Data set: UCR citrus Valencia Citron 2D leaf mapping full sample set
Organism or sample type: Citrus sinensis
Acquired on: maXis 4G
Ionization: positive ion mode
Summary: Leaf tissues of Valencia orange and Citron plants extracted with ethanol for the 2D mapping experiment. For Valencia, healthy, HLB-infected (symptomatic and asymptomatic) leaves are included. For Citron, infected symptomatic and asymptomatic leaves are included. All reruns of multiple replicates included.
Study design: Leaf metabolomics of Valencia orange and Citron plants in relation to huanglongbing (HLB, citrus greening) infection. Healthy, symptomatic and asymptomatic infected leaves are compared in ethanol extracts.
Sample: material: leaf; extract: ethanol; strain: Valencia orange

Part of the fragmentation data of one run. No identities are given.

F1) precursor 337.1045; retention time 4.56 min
{"mass": [337.105, 235.051, 81.026, 229.081, 330.094, 335.179, 179.130, 275.878, 277.217, 313.861, 171.998, 162.011, 289.269, 224.972],
 "int": [100, 17, 16, 16, 14, 13, 13, 12, 11, 11, 10, 8, 7, 7]}

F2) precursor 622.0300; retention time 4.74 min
{"mass": [622.036, 558.028, 378.064, 295.199, 197.951, 159.010, 351.959, 247.923, 539.082, 194.051, 93.068, 245.930, 332.943, 200.955],
 "int": [100, 12, 10, 9, 9, 7, 7, 7, 7, 6, 6, 6, 6, 6]}

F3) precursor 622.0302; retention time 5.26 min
{"mass": [622.032, 539.980, 414.006, 246.923, 306.921, 293.979, 185.949, 338.114, 558.013, 302.845, 302.964, 167.932, 352.023, 374.132],
 "int": [100, 14, 11, 9, 9, 8, 8, 8, 8, 8, 8, 7, 7, 7]}

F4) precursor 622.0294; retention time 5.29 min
{"mass": [622.031, 540.007, 475.994, 331.952, 245.944, 278.060, 333.947, 204.979, 225.930, 269.917, 524.060, 544.433, 227.923, 571.944],
 "int": [100, 21, 12, 12, 10, 9, 9, 8, 7, 7, 7, 7, 7, 7]}

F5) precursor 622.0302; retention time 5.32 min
{"mass": [622.028, 245.938, 539.990, 243.943, 232.921, 477.978, 254.920, 331.966, 432.942, 512.411, 246.923, 599.216, 289.926, 476.014],
 "int": [100, 15, 15, 12, 10, 10, 9, 9, 9, 9, 9, 9, 8, 8]}

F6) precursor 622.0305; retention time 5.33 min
{"mass": [622.030, 274.932, 572.445, 246.916, 393.975, 382.977, 540.004, 434.405, 471.924, 333.006, 141.964, 267.949, 331.974, 250.917],
 "int": [100, 12, 12, 9, 9, 8, 8, 8, 8, 7, 7, 7, 7, 6]}

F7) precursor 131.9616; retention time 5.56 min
{"mass": [121.965, 131.962, 123.962, 103.946],
 "int": [100, 45, 8, 6]}

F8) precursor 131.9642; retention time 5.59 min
{"mass": [121.966, 131.962, 89.966, 109.948, 123.951],
 "int": [100, 37, 8, 7, 6]}

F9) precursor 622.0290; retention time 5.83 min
{"mass": [622.024, 477.986, 576.859, 125.990, 158.999, 475.999, 228.001, 591.905, 289.956, 245.930, 327.968, 244.929, 316.944, 436.393],
 "int": [100, 28, 13, 11, 11, 11, 10, 9, 9, 9, 9, 8, 8, 8]}

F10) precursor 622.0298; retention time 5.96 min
{"mass": [622.028, 331.950, 211.073, 345.077, 446.846, 540.015, 125.991, 345.947, 322.987, 170.995, 263.956, 465.429, 292.922, 311.000],
 "int": [100, 11, 11, 10, 10, 10, 10, 9, 9, 8, 8, 8, 8, 8]}

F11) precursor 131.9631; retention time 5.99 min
{"mass": [121.966, 131.965, 107.948, 80.925, 123.965],
 "int": [100, 16, 9, 7, 6]}

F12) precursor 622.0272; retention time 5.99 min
{"mass": [622.024, 393.958, 283.909, 441.816, 252.914, 186.980, 212.904, 248.916, 331.975, 249.994, 268.896, 435.804, 602.359, 310.052],
 "int": [100, 15, 14, 13, 12, 12, 11, 11, 11, 11, 11, 11, 11, 10]}

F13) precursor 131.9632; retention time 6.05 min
{"mass": [121.967, 131.962, 90.021, 121.998, 98.952, 90.903, 103.946],
 "int": [100, 34, 12, 10, 9, 8, 5]}

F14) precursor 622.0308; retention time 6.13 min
{"mass": [622.032, 477.981, 393.963, 290.924, 296.981, 541.021, 245.933, 546.769, 570.671, 239.951, 276.842, 247.938, 331.947, 236.058],
 "int": [100, 19, 17, 16, 13, 12, 12, 11, 11, 10, 10, 9, 9, 9]}

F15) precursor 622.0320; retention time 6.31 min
{"mass": [622.034, 558.014, 540.000, 461.810, 573.547, 185.946, 446.165, 506.466, 525.010, 207.955, 290.927, 541.343, 189.968, 182.968],
 "int": [100, 15, 13, 11, 11, 11, 9, 9, 9, 9, 8, 8, 8, 8]}

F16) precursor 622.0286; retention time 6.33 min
{"mass": [622.032, 499.019, 540.004, 245.947, 250.913, 475.995, 325.897, 403.919, 514.322, 212.910, 486.960, 265.938, 269.971, 398.861],
 "int": [100, 20, 17, 14, 14, 13, 11, 11, 11, 11, 11, 10, 10, 10]}

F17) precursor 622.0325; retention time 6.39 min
{"mass": [622.028, 558.022, 467.429, 246.937, 619.323, 331.946, 441.850, 610.610, 194.198, 349.963, 481.843, 540.015, 185.947, 245.932],
 "int": [100, 12, 12, 9, 9, 9, 9, 9, 8, 8, 8, 8, 8, 8]}

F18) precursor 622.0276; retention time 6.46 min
{"mass": [622.033, 466.933, 438.294, 190.977, 537.176, 272.935, 461.139, 267.936, 365.731, 422.813, 486.556, 320.904, 323.927, 198.967],
 "int": [100, 13, 12, 11, 11, 10, 10, 9, 9, 8, 8, 8, 8, 7]}

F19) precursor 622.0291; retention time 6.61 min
{"mass": [622.028, 267.945, 539.916, 375.965, 413.980, 373.975, 448.737, 499.388, 246.963, 289.941, 475.316, 498.416, 208.926, 311.974],
 "int": [100, 20, 16, 14, 13, 13, 12, 12, 11, 10, 10, 10, 10, 10]}

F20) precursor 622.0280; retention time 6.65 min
{"mass": [622.031, 227.959, 303.039, 229.958, 482.128, 574.494, 332.951, 493.299, 243.940, 505.318, 558.052, 570.121, 477.844, 479.780],
 "int": [100, 12, 11, 10, 9, 9, 9, 9, 8, 8, 8, 8, 7, 7]}

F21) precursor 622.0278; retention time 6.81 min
{"mass": [622.034, 477.992, 553.603, 168.943, 312.872, 281.173, 478.965, 540.007, 288.934, 619.993, 270.952, 287.951, 315.941, 335.886],
 "int": [100, 13, 12, 10, 10, 9, 9, 9, 9, 9, 8, 8, 8, 8]}

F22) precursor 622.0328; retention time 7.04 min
{"mass": [622.031, 325.261, 326.935, 558.011, 261.949, 330.089, 362.896, 440.783, 476.370, 526.495, 339.309, 539.913, 289.003, 480.496],
 "int": [100, 13, 13, 13, 11, 11, 11, 11, 11, 11, 11, 11, 10, 10]}

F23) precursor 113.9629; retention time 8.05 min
{"mass": [113.964, 90.999, 90.945, 101.002, 92.056, 103.008, 94.860, 100.942, 100.001, 85.064],
 "int": [100, 31, 21, 12, 11, 11, 10, 10, 6, 6]}

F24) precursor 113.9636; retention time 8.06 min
{"mass": [113.962, 91.003, 91.999, 90.948, 104.008, 101.004, 93.000],
 "int": [100, 74, 64, 32, 22, 17, 14]}

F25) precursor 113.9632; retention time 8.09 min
{"mass": [90.999, 113.962, 103.009, 90.948, 100.009, 81.994, 94.006, 103.944, 91.999, 104.001],
 "int": [100, 88, 57, 30, 27, 26, 20, 20, 19, 18]}

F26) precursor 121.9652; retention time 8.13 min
{"mass": [121.964, 98.955, 101.940, 98.020, 108.938, 80.929, 108.011, 113.962],
 "int": [100, 4, 3, 3, 2, 2, 2, 2]}

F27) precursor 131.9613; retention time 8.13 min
{"mass": [121.965, 131.960, 123.968, 98.946, 112.966, 80.928, 103.965, 117.941, 124.950, 82.928, 122.955],
 "int": [100, 11, 8, 5, 5, 4, 4, 4, 4, 3, 3]}

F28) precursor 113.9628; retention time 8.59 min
{"mass": [90.999, 113.961, 103.010, 104.008, 90.947, 91.998, 100.002, 82.994, 86.035],
 "int": [100, 59, 36, 26, 26, 20, 12, 9, 8]}

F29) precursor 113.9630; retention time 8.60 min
{"mass": [113.963, 100.007, 91.000, 92.005, 100.991, 104.014, 102.007, 81.991, 103.005, 109.944, 101.138],
 "int": [100, 74, 69, 47, 26, 22, 21, 20, 19, 12, 8]}

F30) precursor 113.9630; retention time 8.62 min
{"mass": [91.001, 113.964, 103.008, 92.003, 100.002, 104.009, 81.995, 87.989, 103.995, 104.092, 95.007, 100.943],
 "int": [100, 41, 28, 27, 26, 25, 14, 13, 13, 11, 10, 8]}

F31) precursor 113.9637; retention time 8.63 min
{"mass": [91.001, 104.008, 91.999, 113.965, 100.004, 90.950, 103.008, 92.997, 100.936, 102.015, 104.939, 105.940, 80.931, 96.088],
 "int": [100, 37, 31, 22, 16, 15, 10, 9, 9, 8, 8, 8, 6, 6]}

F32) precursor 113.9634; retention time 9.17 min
{"mass": [91.000, 91.998, 103.009, 81.996, 92.999, 104.007, 94.003, 100.007, 95.005, 101.019, 99.005, 102.007, 82.994, 96.079],
 "int": [100, 80, 68, 54, 34, 22, 21, 19, 14, 11, 9, 9, 9, 9]}

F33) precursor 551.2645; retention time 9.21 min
{"mass": [551.261, 533.249, 549.242, 378.192, 237.142, 524.258, 217.084, 422.247, 523.265, 356.140, 460.217, 530.987, 461.220, 461.252],
 "int": [100, 15, 11, 9, 9, 9, 8, 8, 8, 7, 7, 7, 7, 6]}

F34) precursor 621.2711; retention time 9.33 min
{"mass": [621.272, 547.242, 433.204, 549.249, 593.267, 448.230, 519.226, 521.253, 474.203, 475.217, 594.282, 419.199, 417.176, 446.205],
 "int": [100, 19, 18, 14, 10, 9, 9, 9, 8, 7, 6, 6, 6, 6]}

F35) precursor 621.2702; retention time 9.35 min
{"mass": [621.270, 547.232, 519.241, 433.204, 521.268, 461.207, 474.225, 593.270, 419.232, 434.202, 393.201, 421.242, 404.156, 594.271],
 "int": [100, 10, 10, 10, 9, 8, 6, 5, 4, 4, 4, 3, 3, 3]}

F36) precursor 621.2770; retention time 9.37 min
{"mass": [621.273, 403.189, 247.124, 475.214, 594.284, 487.206, 287.950, 447.214, 521.246, 522.253, 433.214, 593.286, 245.943, 411.953],
 "int": [100, 11, 9, 9, 9, 8, 7, 7, 7, 7, 7, 7, 7, 6]}

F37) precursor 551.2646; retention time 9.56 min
{"mass": [551.264, 277.980, 533.242, 521.991, 421.236, 460.222, 449.238, 489.868, 494.697, 432.251, 221.005, 387.260, 393.199, 407.216],
 "int": [100, 14, 12, 12, 11, 9, 9, 8, 8, 8, 8, 8, 8, 7]}

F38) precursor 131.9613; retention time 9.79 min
{"mass": [121.966, 131.963, 123.964, 103.952, 97.014, 122.066],
 "int": [100, 32, 16, 7, 4, 3]}

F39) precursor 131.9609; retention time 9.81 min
{"mass": [121.967, 131.962, 123.964, 121.944, 103.954, 98.942, 116.955, 122.969],
 "int": [100, 19, 14, 3, 3, 3, 2, 2]}

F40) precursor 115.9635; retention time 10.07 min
{"mass": [92.000, 101.005, 83.992, 82.995, 102.007, 92.993],
 "int": [100, 42, 35, 23, 20, 17]}

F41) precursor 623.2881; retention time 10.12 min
{"mass": [623.292, 559.234, 605.271, 551.263, 504.259, 477.231, 531.242, 532.245, 455.978, 391.196, 478.220, 515.245, 452.197, 489.252],
 "int": [100, 16, 14, 11, 10, 10, 10, 10, 9, 9, 9, 9, 8, 7]}

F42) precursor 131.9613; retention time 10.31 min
{"mass": [121.966, 131.961, 122.971, 123.965, 103.946],
 "int": [100, 30, 8, 5, 3]}

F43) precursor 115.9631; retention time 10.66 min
{"mass": [104.007, 91.999, 83.991, 102.004, 92.982, 93.000, 115.962, 101.003, 103.010, 96.003],
 "int": [100, 80, 46, 32, 30, 28, 26, 25, 24, 19]}

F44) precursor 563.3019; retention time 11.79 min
{"mass": [563.303, 447.216, 419.223, 433.194, 405.208, 434.253, 461.231, 433.239, 435.256, 448.221, 421.231, 434.207, 535.273, 462.243],
 "int": [100, 21, 12, 11, 10, 9, 8, 8, 8, 6, 5, 5, 5, 4]}

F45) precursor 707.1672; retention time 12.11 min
{"mass": [707.169, 355.072, 431.061, 221.060, 317.172, 233.925, 299.897, 506.994, 340.122, 372.103, 300.067, 359.021, 429.070, 223.071],
 "int": [100, 4, 4, 4, 4, 4, 3, 3, 3, 3, 3, 3, 3, 3]}

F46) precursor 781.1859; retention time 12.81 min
{"mass": [781.188, 355.074, 371.098, 358.068, 284.161, 284.999, 210.009, 225.050, 360.993, 370.845, 356.077, 365.016, 777.465, 390.945],
 "int": [100, 22, 21, 14, 14, 13, 13, 12, 12, 11, 11, 11, 11, 10]}

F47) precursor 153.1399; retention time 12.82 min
{"mass": [121.964, 131.962, 153.140, 144.981, 123.963, 145.985, 146.981, 124.957, 145.000, 131.943, 134.070, 132.049],
 "int": [100, 36, 31, 30, 24, 14, 13, 8, 8, 7, 7, 4]}

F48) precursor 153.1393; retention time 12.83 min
{"mass": [121.966, 153.137, 123.963, 144.983, 146.981, 131.960, 133.956, 139.976, 123.882],
 "int": [100, 79, 54, 30, 12, 10, 7, 6, 5]}

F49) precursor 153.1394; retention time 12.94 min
{"mass": [121.966, 123.964, 153.137, 116.975, 144.984, 124.089, 83.049, 150.103, 122.973, 123.078, 131.963],
 "int": [100, 66, 50, 17, 14, 12, 10, 10, 9, 9, 8]}

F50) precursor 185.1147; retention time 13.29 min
{"mass": [185.115, 163.990, 162.976, 143.957, 161.974, 117.980, 144.941, 162.994, 134.032, 162.004, 121.104, 135.980, 137.094, 163.934],
 "int": [100, 25, 14, 12, 12, 11, 10, 10, 9, 8, 7, 7, 7, 7]}

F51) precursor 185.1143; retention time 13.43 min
{"mass": [185.116, 163.989, 148.959, 162.992, 118.960, 161.980, 117.949, 133.977, 143.952, 154.052, 173.984],
 "int": [100, 29, 16, 15, 8, 8, 8, 8, 7, 7, 7]}

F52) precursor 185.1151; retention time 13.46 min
{"mass": [185.115, 163.990, 161.971, 162.965, 179.981, 141.922, 148.959, 158.954, 148.981, 132.968, 143.954, 133.976, 163.970, 115.968],
 "int": [100, 14, 14, 8, 8, 8, 8, 8, 7, 7, 7, 6, 6, 5]}

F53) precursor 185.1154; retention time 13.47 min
{"mass": [185.117, 163.990, 143.960, 115.963, 161.971, 135.953, 179.979, 148.961, 177.983, 127.075, 163.962, 146.974],
 "int": [100, 23, 18, 12, 12, 12, 10, 9, 8, 7, 7, 5]}

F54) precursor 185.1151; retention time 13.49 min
{"mass": [185.116, 143.958, 161.973, 115.961, 171.985, 142.100, 117.988, 161.927, 163.986, 172.993, 148.964, 175.985, 183.091, 114.955],
 "int": [100, 18, 16, 13, 11, 11, 10, 8, 8, 8, 7, 7, 7, 6]}

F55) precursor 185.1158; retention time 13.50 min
{"mass": [185.115, 162.993, 114.954, 161.968, 115.963, 108.944, 148.962, 159.976, 74.935, 143.954, 117.975, 117.958, 179.974],
 "int": [100, 24, 21, 21, 20, 13, 9, 9, 7, 7, 5, 4, 4]}

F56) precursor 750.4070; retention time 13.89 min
{"mass": [709.382, 711.381, 710.382, 693.357, 712.387, 694.352, 695.342, 271.076, 713.382, 329.163, 219.091, 333.057, 364.934, 748.729],
 "int": [100, 57, 39, 22, 22, 19, 8, 5, 5, 5, 5, 5, 5, 5]}

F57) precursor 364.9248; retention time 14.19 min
{"mass": [364.927, 303.153, 197.035, 237.993, 237.092, 112.083, 184.892, 331.213, 231.933, 340.061, 248.080, 343.029, 363.274, 341.046],
 "int": [100, 14, 14, 13, 11, 11, 11, 10, 10, 10, 9, 9, 9, 8]}

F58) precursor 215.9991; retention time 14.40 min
{"mass": [173.988, 87.976, 215.997, 193.006, 90.973, 174.978, 80.947, 152.988, 195.014, 147.048, 204.009, 213.142, 148.973, 174.103],
 "int": [100, 72, 27, 19, 16, 15, 12, 11, 9, 9, 7, 6, 6, 6]}

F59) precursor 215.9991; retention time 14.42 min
{"mass": [173.989, 87.976, 216.002, 80.946, 193.003, 213.113, 175.118, 154.050, 148.978, 195.002, 82.945, 191.998],
 "int": [100, 100, 45, 18, 9, 9, 8, 8, 7, 5, 5, 5]}

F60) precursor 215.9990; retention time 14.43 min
{"mass": [87.975, 173.987, 215.999, 192.999, 189.075, 158.969, 148.929, 90.978, 191.999, 170.059, 124.087, 174.986, 146.934, 213.108],
 "int": [100, 67, 38, 14, 11, 11, 10, 8, 8, 8, 6, 6, 6, 5]}

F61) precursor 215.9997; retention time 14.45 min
{"mass": [87.976, 173.989, 80.946, 174.987, 154.124, 190.095, 175.984, 179.091, 131.964, 213.128, 124.084, 185.961, 192.997],
 "int": [100, 92, 25, 14, 11, 10, 9, 9, 8, 8, 7, 7, 6]}

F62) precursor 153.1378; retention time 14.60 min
{"mass": [153.138, 112.082],
 "int": [100, 4]}

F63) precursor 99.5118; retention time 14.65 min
{"mass": [88.004, 97.008, 89.002, 98.010, 84.999, 79.000, 92.946, 87.003],
 "int": [100, 87, 35, 32, 17, 16, 12, 11]}

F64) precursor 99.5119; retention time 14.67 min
{"mass": [97.010, 88.003, 98.007, 74.937, 89.002, 83.996, 87.005, 82.069, 79.997, 90.000],
 "int": [100, 37, 25, 8, 8, 7, 4, 4, 4, 3]}

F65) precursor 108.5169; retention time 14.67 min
{"mass": [98.014, 98.951, 87.004, 94.012, 77.996, 95.011, 100.940, 89.008],
 "int": [100, 14, 13, 11, 8, 8, 7, 7]}

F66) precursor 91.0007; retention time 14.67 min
{"mass": [88.003, 89.002, 78.998, 79.997, 74.997, 86.939, 84.003, 85.021, 91.001, 80.933],
 "int": [100, 35, 24, 14, 3, 3, 3, 3, 2, 2]}

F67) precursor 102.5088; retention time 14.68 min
{"mass": [90.999, 88.023, 101.006, 100.007, 97.029, 79.017, 99.004, 91.999, 94.009, 90.001, 88.005, 81.994, 91.028, 84.959],
 "int": [100, 53, 53, 43, 42, 25, 19, 11, 11, 9, 8, 7, 7, 6]}

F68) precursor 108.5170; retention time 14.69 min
{"mass": [87.004, 96.011, 77.998, 97.015, 98.014, 98.921, 107.017, 98.950, 80.941],
 "int": [100, 56, 45, 26, 24, 22, 21, 20, 15]}

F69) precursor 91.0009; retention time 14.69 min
{"mass": [88.005, 89.001, 83.995, 79.001, 79.013, 79.993],
 "int": [100, 72, 21, 11, 9, 7]}

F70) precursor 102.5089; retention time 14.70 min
{"mass": [88.023, 79.018, 91.001, 81.995, 97.028, 92.000, 99.005, 101.006, 93.002, 84.961, 90.020, 82.993, 78.930, 91.120],
 "int": [100, 79, 52, 22, 21, 16, 12, 11, 10, 9, 8, 7, 7, 7]}

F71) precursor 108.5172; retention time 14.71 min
{"mass": [87.003, 77.999, 96.011, 99.945, 98.012, 86.007, 105.015, 95.009, 77.004, 88.005, 106.033, 98.941, 80.930],
 "int": [100, 57, 28, 25, 17, 16, 16, 13, 11, 11, 10, 10, 6]}

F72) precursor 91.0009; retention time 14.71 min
{"mass": [88.004, 89.002, 88.022, 87.005, 88.085, 88.107, 79.994, 91.001],
 "int": [100, 32, 18, 14, 12, 11, 10, 8]}

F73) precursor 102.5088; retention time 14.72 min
{"mass": [88.024, 79.018, 97.028, 91.002, 81.996, 100.008, 101.005, 91.998, 98.027, 89.994, 93.945],
 "int": [100, 68, 38, 36, 14, 10, 9, 8, 7, 4, 4]}

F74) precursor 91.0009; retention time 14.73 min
{"mass": [88.003, 87.003, 88.025, 89.004, 79.998, 85.020, 79.014, 79.000],
 "int": [100, 63, 42, 30, 23, 15, 10, 7]}

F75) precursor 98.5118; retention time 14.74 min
{"mass": [87.004, 77.999, 96.007, 89.004, 86.004],
 "int": [100, 21, 20, 17, 6]}

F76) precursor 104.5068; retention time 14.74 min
{"mass": [96.012, 92.997, 102.002],
 "int": [100, 79, 68]}

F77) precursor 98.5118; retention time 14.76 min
{"mass": [87.003, 96.009, 97.010, 86.005, 95.009, 82.997, 89.002, 90.944, 79.008, 88.003, 83.997, 80.932, 77.998, 95.982],
 "int": [100, 85, 27, 22, 14, 8, 7, 7, 6, 6, 6, 5, 4, 3]}

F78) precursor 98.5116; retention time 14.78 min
{"mass": [87.005, 96.009, 78.000, 86.005, 97.009, 90.948, 95.013, 82.996, 88.949, 88.023, 91.009],
 "int": [100, 71, 18, 17, 13, 12, 10, 9, 9, 6, 6]}

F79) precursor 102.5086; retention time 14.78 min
{"mass": [88.023, 97.029, 90.999, 79.018, 89.028, 91.946],
 "int": [100, 72, 35, 34, 12, 4]}

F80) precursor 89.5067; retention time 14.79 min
{"mass": [87.003, 77.998, 88.005, 86.008, 82.995, 74.998],
 "int": [100, 8, 6, 5, 4, 2]}

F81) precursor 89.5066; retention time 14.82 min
{"mass": [87.004, 86.006, 77.999, 77.001],
 "int": [100, 16, 9, 2]}

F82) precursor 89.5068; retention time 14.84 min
{"mass": [87.003, 77.999, 86.006, 77.000, 88.003, 82.995],
 "int": [100, 10, 8, 4, 2, 2]}

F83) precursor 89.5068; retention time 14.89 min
{"mass": [87.004, 77.998, 88.005, 86.005, 76.998],
 "int": [100, 12, 5, 4, 3]}

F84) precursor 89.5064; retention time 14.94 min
{"mass": [87.004, 77.999, 86.005, 88.004, 87.081],
 "int": [100, 15, 10, 3, 3]}

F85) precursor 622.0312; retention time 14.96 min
{"mass": [622.028, 393.982, 245.937, 558.000, 309.963, 349.962, 487.708, 229.963, 185.978, 275.952, 282.883, 475.989, 570.081, 179.886],
 "int": [100, 20, 20, 19, 17, 17, 14, 13, 13, 13, 13, 12, 12, 12]}

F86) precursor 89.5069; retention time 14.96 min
{"mass": [87.004, 77.998, 82.996],
 "int": [100, 11, 6]}

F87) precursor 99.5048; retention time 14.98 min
{"mass": [96.009, 87.004, 90.948, 97.010, 88.002, 97.935, 81.938, 82.995],
 "int": [100, 67, 37, 37, 22, 14, 11, 10]}

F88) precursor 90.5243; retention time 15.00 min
{"mass": [87.005, 77.504],
 "int": [100, 40]}

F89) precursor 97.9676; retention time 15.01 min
{"mass": [87.004, 86.008, 88.001, 96.009, 94.944, 90.947],
 "int": [100, 10, 10, 7, 5, 4]}
